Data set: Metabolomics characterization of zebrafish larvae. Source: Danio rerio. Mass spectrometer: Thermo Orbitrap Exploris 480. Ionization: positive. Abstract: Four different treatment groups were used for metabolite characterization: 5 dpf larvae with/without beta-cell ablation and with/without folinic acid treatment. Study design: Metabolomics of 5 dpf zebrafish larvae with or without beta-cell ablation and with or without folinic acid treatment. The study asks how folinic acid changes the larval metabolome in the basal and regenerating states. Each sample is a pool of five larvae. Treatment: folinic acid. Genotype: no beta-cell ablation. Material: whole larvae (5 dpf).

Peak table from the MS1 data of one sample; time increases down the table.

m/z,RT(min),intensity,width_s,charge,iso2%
564.356,2.28,3.3e5,7,1,-
265.180,2.28,2.1e5,7,-,-
358.222,2.28,1.9e5,10,-,-
427.353,2.28,1.9e5,5,-,-
316.248,2.28,1.8e5,7,-,-
300.217,2.28,1.7e5,7,-,-
323.185,2.28,1.7e5,10,-,-
159.117,2.28,1.6e5,7,-,-
323.222,2.28,1.3e5,9,-,-
403.134,2.28,1.3e5,6,-,-
392.255,2.28,1.2e5,5,-,-
479.283,2.28,1.2e5,5,-,-
532.331,2.28,1.2e5,5,-,-
310.200,2.28,1.2e5,8,-,-
473.338,2.28,1.2e5,5,-,-
286.210,2.28,1.0e5,7,-,-
229.079,2.28,1.0e5,4,-,-
305.248,2.28,1.0e5,6,-,-
449.349,2.28,9.3e4,7,-,-
416.301,2.28,9.3e4,5,-,-
431.068,2.28,8.9e4,7,-,-
444.296,2.28,8.1e4,7,-,-
360.183,2.28,6.7e4,22,-,-
155.154,2.28,6.4e4,70,-,-
390.195,2.29,3.0e5,6,-,-
452.373,2.29,1.3e5,5,-,-
286.238,2.29,1.1e5,13,-,-
283.227,2.29,1.1e5,9,-,-
341.196,2.29,1.1e5,17,-,-
358.259,2.29,1.1e5,8,-,-
236.128,2.29,1.1e5,7,-,-
473.266,2.29,1.0e5,5,-,-
309.242,2.29,9.6e4,10,-,-
314.232,2.29,9.6e4,7,-,-
291.159,2.29,8.0e4,5,-,-
213.164,2.29,6.9e4,3,-,-
269.086,2.30,3.2e5,6,-,-
432.237,2.30,2.9e5,5,1,-
389.112,2.30,2.6e5,7,1,-
232.170,2.30,1.5e5,7,-,-
209.154,2.30,1.5e5,18,-,-
201.033,2.30,1.3e5,6,-,-
415.321,2.30,1.3e5,8,-,-
232.137,2.30,1.3e5,8,-,-
265.216,2.30,1.2e5,11,-,-
357.049,2.30,1.2e5,6,-,-
161.096,2.30,9.2e4,4,-,-
558.135,2.30,8.6e4,4,-,-
166.086,2.31,6.6e5,7,-,-
274.084,2.31,2.2e5,6,-,-
257.057,2.31,2.0e5,5,-,-
286.201,2.31,1.5e5,9,-,-
366.249,2.31,1.4e5,5,-,-
314.196,2.31,1.3e5,9,-,-
317.026,2.31,1.2e5,5,-,-
223.112,2.31,1.1e5,8,-,-
294.137,2.31,1.0e5,7,-,-
326.205,2.31,9.7e4,7,-,-
315.080,2.31,8.8e4,4,-,-
191.179,2.31,8.2e4,5,-,-
399.249,2.31,7.9e4,7,-,-
372.275,2.31,7.5e4,12,-,-
318.228,2.31,7.3e4,13,-,-
775.652,2.32,6.2e5,12,-,-
344.243,2.32,6.1e5,11,-,-
295.190,2.32,5.8e5,14,1,-
415.212,2.32,5.7e5,5,1,-
250.180,2.32,5.4e5,5,-,-
583.602,2.32,5.4e5,10,-,-
253.180,2.32,4.9e5,6,-,-
297.243,2.32,4.5e5,8,-,-
267.159,2.32,4.4e5,7,-,-
372.128,2.32,4.4e5,7,1,-
255.159,2.32,4.3e5,7,-,-
277.180,2.32,4.3e5,5,-,-
256.227,2.32,4.2e5,6,-,-
249.185,2.32,4.0e5,6,-,-
271.190,2.32,3.7e5,9,-,-
239.082,2.32,3.5e5,4,-,-
310.238,2.32,3.5e5,6,-,-
313.201,2.32,3.4e5,8,-,-
339.253,2.32,3.4e5,10,1,-
288.217,2.32,3.4e5,10,-,-
291.195,2.32,3.3e5,7,-,-
269.175,2.32,3.2e5,8,-,-
311.222,2.32,3.2e5,10,-,-
302.150,2.32,3.1e5,5,-,-
293.175,2.32,3.1e5,8,-,-
272.186,2.32,3.1e5,7,-,-
283.190,2.32,2.7e5,12,-,-
209.117,2.32,2.7e5,6,-,-
97.835,2.32,2.7e5,3,-,-
253.144,2.32,2.7e5,10,-,-
268.199,2.32,2.6e5,6,-,-
331.131,2.32,2.6e5,3,-,-
277.216,2.32,2.6e5,16,-,-
235.169,2.32,2.5e5,7,-,-
299.185,2.32,2.4e5,9,-,-
187.126,2.32,2.4e5,9,-,-
582.599,2.32,2.4e5,9,-,-
345.185,2.32,2.4e5,6,-,-
251.164,2.32,2.3e5,9,-,-
316.111,2.32,2.3e5,6,-,-
307.190,2.32,2.3e5,7,-,-
222.103,2.32,2.3e5,5,-,-
293.211,2.32,2.3e5,12,-,-
279.196,2.32,2.3e5,9,-,-
237.149,2.32,2.3e5,10,-,-
251.201,2.32,2.3e5,9,-,-
195.138,2.32,2.2e5,4,-,-
258.170,2.32,2.2e5,10,-,-
510.249,2.32,2.1e5,6,-,-
334.053,2.32,2.0e5,6,-,-
237.185,2.32,2.0e5,9,-,-
300.180,2.32,1.9e5,8,-,-
249.149,2.32,1.9e5,7,-,-
327.217,2.32,1.8e5,18,-,-
255.196,2.32,1.8e5,9,-,-
279.159,2.32,1.7e5,14,-,-
241.180,2.32,1.6e5,5,-,-
297.206,2.32,1.6e5,7,-,-
221.190,2.32,1.5e5,10,-,-
179.107,2.32,1.5e5,19,-,-
256.154,2.32,1.5e5,7,-,-
181.122,2.32,1.5e5,16,-,-
239.201,2.32,1.5e5,9,-,-
270.170,2.32,1.5e5,5,-,-
265.143,2.32,1.4e5,11,-,-
225.185,2.32,1.4e5,7,-,-
203.179,2.32,1.4e5,6,-,-
298.201,2.32,1.3e5,11,-,-
308.207,2.32,1.3e5,5,-,-
758.626,2.32,1.3e5,11,-,-
502.338,2.32,1.3e5,5,-,-
97.947,2.32,1.3e5,3,-,-
346.259,2.32,1.3e5,14,-,-
251.128,2.32,1.2e5,12,-,-
165.078,2.32,1.2e5,6,-,-
315.253,2.32,1.2e5,5,-,-
330.181,2.32,1.2e5,4,-,-
326.232,2.32,1.2e5,9,-,-
803.676,2.32,1.2e5,16,-,-
235.133,2.32,1.2e5,10,-,-
163.075,2.32,1.2e5,7,-,-
263.201,2.32,1.2e5,8,-,-
330.228,2.32,1.1e5,18,-,-
219.174,2.32,1.1e5,12,-,-
339.217,2.32,1.1e5,9,-,-
307.227,2.32,1.1e5,7,-,-
321.243,2.32,1.1e5,11,-,-
325.237,2.32,1.0e5,13,-,-
346.188,2.32,1.0e5,5,-,-
297.123,2.32,1.0e5,5,-,-
319.227,2.32,9.9e4,12,-,-
301.216,2.32,9.8e4,7,-,-
254.212,2.32,9.7e4,5,-,-
333.206,2.32,9.7e4,7,-,-
219.138,2.32,9.7e4,16,-,-
254.096,2.32,9.5e4,5,-,-
343.169,2.32,9.3e4,5,-,-
337.237,2.32,9.3e4,7,-,-
382.244,2.32,9.3e4,4,-,-
889.652,2.32,8.9e4,15,-,-
149.023,2.32,8.9e4,7,-,-
690.515,2.32,8.7e4,5,-,-
366.300,2.32,8.2e4,7,-,-
247.169,2.32,8.2e4,9,-,-
581.595,2.32,7.9e4,9,-,-
191.107,2.32,7.7e4,13,-,-
403.233,2.32,7.1e4,6,-,-
173.133,2.32,6.9e4,5,-,-
233.190,2.32,6.8e4,8,-,-
205.122,2.32,6.8e4,3,-,-
294.228,2.33,6.1e5,6,-,-
271.101,2.33,6.0e5,5,1,-
270.243,2.33,5.4e5,6,1,-
311.179,2.33,5.4e5,4,-,-
426.306,2.33,3.8e5,5,-,-
277.201,2.33,3.5e5,5,-,-
855.499,2.33,3.2e5,7,-,-
225.196,2.33,2.9e5,5,-,-
432.254,2.33,2.5e5,5,-,-
418.235,2.33,2.3e5,3,-,-
312.181,2.33,1.9e5,5,-,-
212.118,2.33,1.5e5,5,-,-
298.083,2.33,1.5e5,13,-,-
297.170,2.33,1.3e5,12,-,-
223.169,2.33,1.2e5,12,-,-
282.243,2.33,1.2e5,7,-,-
258.206,2.33,1.0e5,12,-,-
178.035,2.33,9.7e4,5,-,-
253.216,2.33,9.2e4,8,-,-
284.186,2.33,7.7e4,12,-,-
282.206,2.33,7.2e4,6,-,-
173.154,2.34,3.4e5,7,-,-
229.180,2.34,1.4e5,6,-,-
309.170,2.34,1.3e5,16,-,-
153.091,2.34,1.3e5,14,-,-
158.154,2.34,1.2e5,5,-,-
327.301,2.34,9.5e4,4,-,-
852.519,2.36,1.4e5,7,1,-
95.086,2.36,1.1e5,3,-,-
345.246,2.36,1.1e5,14,-,-
184.060,2.36,8.0e4,4,-,-
211.169,2.37,4.6e5,8,1,-
242.212,2.37,4.1e5,6,-,-
278.248,2.37,3.6e5,8,1,27
856.508,2.37,2.4e5,8,-,-
292.121,2.37,2.3e5,5,-,-
370.122,2.37,1.8e5,4,-,-
253.154,2.37,1.7e5,5,-,-
197.154,2.37,1.6e5,9,-,-
764.552,2.37,1.5e5,20,1,-
332.279,2.37,1.4e5,6,-,-
240.196,2.37,1.4e5,6,-,-
338.163,2.37,1.4e5,7,-,-
341.316,2.37,1.3e5,9,-,-
123.080,2.37,1.3e5,11,-,-
252.232,2.37,1.2e5,5,-,-
177.127,2.37,1.1e5,18,-,-
337.200,2.37,1.1e5,9,-,-
244.191,2.37,1.1e5,9,-,-
248.059,2.37,1.0e5,12,-,-
370.332,2.37,1.0e5,6,-,-
353.232,2.37,9.8e4,10,-,-
167.055,2.37,9.8e4,9,-,-
307.248,2.37,9.4e4,5,-,-
281.248,2.37,8.5e4,7,-,-
299.259,2.37,8.4e4,6,-,-
143.107,2.37,7.9e4,5,-,-
463.131,2.38,5.8e5,8,1,-
480.157,2.38,5.5e5,9,1,24
183.078,2.38,4.9e5,6,-,-
279.093,2.38,4.9e5,6,1,-
312.253,2.38,4.2e5,7,-,-
193.159,2.38,4.1e5,8,-,-
308.280,2.38,3.9e5,8,-,-
294.264,2.38,3.6e5,8,-,-
774.649,2.38,3.4e5,14,-,-
655.336,2.38,3.4e5,8,-,-
175.148,2.38,3.2e5,8,-,-
291.253,2.38,2.8e5,6,-,-
263.237,2.38,2.8e5,9,-,-
254.175,2.38,2.7e5,6,-,-
322.078,2.38,2.7e5,5,-,-
226.180,2.38,2.6e5,7,-,-
332.234,2.38,2.6e5,6,-,-
324.290,2.38,2.5e5,8,-,-
277.237,2.38,2.4e5,7,-,-
396.332,2.38,2.4e5,5,-,-
352.307,2.38,2.2e5,8,-,-
293.196,2.38,2.2e5,5,-,-
246.170,2.38,2.1e5,6,-,-
302.196,2.38,2.1e5,16,-,-
255.123,2.38,2.0e5,12,-,-
368.316,2.38,2.0e5,7,-,-
759.629,2.38,1.9e5,12,-,-
239.128,2.38,1.9e5,12,-,-
261.221,2.38,1.9e5,8,-,-
161.132,2.38,1.8e5,10,-,-
314.269,2.38,1.8e5,9,-,-
221.154,2.38,1.8e5,14,-,-
167.107,2.38,1.7e5,16,-,-
318.191,2.38,1.7e5,10,-,-
292.227,2.38,1.7e5,10,-,-
212.165,2.38,1.6e5,7,-,-
383.279,2.38,1.6e5,9,-,-
299.062,2.38,1.6e5,12,-,-
284.222,2.38,1.5e5,10,-,-
271.154,2.38,1.5e5,14,-,-
230.175,2.38,1.5e5,6,-,-
446.120,2.38,1.4e5,6,-,-
310.168,2.38,1.4e5,10,-,-
351.238,2.38,1.4e5,7,-,-
330.191,2.38,1.4e5,12,-,-
350.305,2.38,1.3e5,10,-,-
427.307,2.38,1.3e5,5,-,-
590.390,2.38,1.3e5,5,-,-
295.154,2.38,1.3e5,10,-,-
310.222,2.38,1.3e5,7,-,-
354.285,2.38,1.3e5,12,-,-
281.138,2.38,1.2e5,12,-,-
165.127,2.38,1.2e5,18,-,-
773.646,2.38,1.2e5,16,-,-
251.237,2.38,1.2e5,7,-,-
183.138,2.38,1.2e5,12,-,-
324.275,2.38,1.2e5,5,-,-
338.290,2.38,1.2e5,6,-,-
386.254,2.38,1.1e5,6,-,-
163.112,2.38,1.1e5,13,-,-
224.063,2.38,1.1e5,11,-,-
262.165,2.38,1.0e5,7,-,-
308.222,2.38,1.0e5,7,-,-
351.216,2.38,1.0e5,14,-,-
233.226,2.38,9.2e4,5,-,-
195.102,2.38,9.2e4,10,-,-
331.075,2.38,8.9e4,5,-,-
374.217,2.38,8.2e4,13,-,-
156.138,2.38,7.9e4,6,-,-
257.138,2.38,7.3e4,7,-,-
98.060,2.38,6.6e4,4,-,-
121.101,2.38,6.5e4,6,-,-
329.232,2.38,6.5e4,15,-,-
316.175,2.40,9.7e4,14,-,-
414.321,2.40,7.0e4,5,-,-
884.537,2.41,5.4e5,16,-,-
239.164,2.41,4.9e5,10,1,-
281.267,2.41,2.8e5,12,-,-
445.120,2.41,2.8e5,8,-,-
269.211,2.41,2.7e5,9,-,-
301.118,2.41,2.3e5,6,-,-
440.358,2.41,2.0e5,7,-,-
179.143,2.41,1.8e5,11,-,-
522.249,2.41,1.8e5,5,-,-
308.153,2.41,1.7e5,7,-,-
465.128,2.41,1.4e5,9,-,-
216.159,2.41,1.4e5,6,-,-
332.207,2.41,1.4e5,11,-,-
286.165,2.41,1.3e5,11,-,-
207.138,2.41,1.2e5,16,-,-
244.154,2.41,1.2e5,13,-,-
299.103,2.41,1.2e5,4,-,-
244.227,2.41,1.1e5,6,-,-
300.110,2.41,1.0e5,3,-,-
373.140,2.41,1.0e5,3,-,-
335.279,2.41,1.0e5,5,-,-
190.071,2.41,1.0e5,4,-,-
382.280,2.41,1.0e5,7,-,-
276.232,2.41,9.1e4,5,-,-
256.191,2.41,9.1e4,10,-,-
447.118,2.41,8.1e4,4,-,-
299.079,2.41,8.0e4,7,-,-
420.278,2.41,7.8e4,3,-,-
335.102,2.41,7.7e4,3,-,-
173.165,2.41,7.1e4,5,-,-
346.186,2.41,6.6e4,5,-,-
319.193,2.41,6.6e4,5,-,-
637.305,2.42,4.3e5,9,1,-
272.149,2.42,3.8e5,8,-,-
278.142,2.42,3.8e5,5,-,-
254.248,2.42,2.7e5,7,-,-
484.384,2.42,2.2e5,8,-,-
269.138,2.42,2.1e5,12,-,-
356.073,2.42,2.1e5,5,-,-
832.512,2.42,1.9e5,8,1,-
738.507,2.42,1.8e5,15,1,-
290.196,2.42,1.7e5,10,-,-
409.133,2.42,1.7e5,5,-,-
430.280,2.42,1.6e5,6,-,-
179.064,2.42,1.5e5,20,-,-
193.122,2.42,1.5e5,19,-,-
243.159,2.42,1.5e5,7,-,-
422.130,2.42,1.3e5,5,-,-
260.149,2.42,1.2e5,9,-,-
500.380,2.42,1.2e5,6,-,-
322.295,2.42,1.1e5,5,-,-
366.194,2.42,1.1e5,10,-,-
343.129,2.42,9.8e4,3,-,-
428.231,2.42,9.2e4,5,-,-
370.295,2.42,8.7e4,14,-,-
182.081,2.42,8.0e4,4,-,-
384.148,2.42,7.8e4,4,-,-
220.097,2.42,7.7e4,3,-,-
336.148,2.42,7.6e4,6,-,-
288.253,2.42,7.2e4,5,-,-
292.158,2.44,3.5e5,5,-,-
242.175,2.44,1.2e5,12,-,-
260.186,2.44,1.1e5,10,-,-
634.416,2.44,8.4e4,4,-,-
337.064,2.44,6.6e4,3,-,-
316.212,2.46,5.6e5,10,-,-
708.489,2.46,5.4e5,6,1,-
359.236,2.46,4.6e5,7,1,-
230.211,2.46,4.2e5,5,-,-
752.515,2.46,3.6e5,7,1,-
442.338,2.46,3.5e5,5,1,-
281.175,2.46,3.3e5,18,1,-
263.164,2.46,3.2e5,10,-,-
665.467,2.46,2.8e5,6,1,-
324.238,2.46,2.7e5,6,-,-
446.095,2.46,2.5e5,5,-,-
796.543,2.46,2.3e5,6,1,-
528.411,2.46,2.0e5,8,-,-
257.175,2.46,2.0e5,12,-,-
572.437,2.46,2.0e5,8,-,-
344.134,2.46,1.6e5,5,-,-
213.112,2.46,1.5e5,8,-,-
840.569,2.46,1.4e5,7,-,-
660.490,2.46,1.2e5,6,-,-
364.178,2.46,1.1e5,3,-,-
198.149,2.46,1.1e5,7,-,-
305.269,2.46,9.4e4,5,-,-
814.559,2.46,9.1e4,11,-,-
151.112,2.46,9.0e4,3,-,-
790.559,2.46,8.4e4,7,-,-
321.168,2.46,7.7e4,3,-,-
72.081,2.46,7.3e4,30,-,-
517.331,2.47,3.2e5,5,-,-
313.085,2.47,3.1e5,5,-,-
782.497,2.47,2.6e5,7,1,27
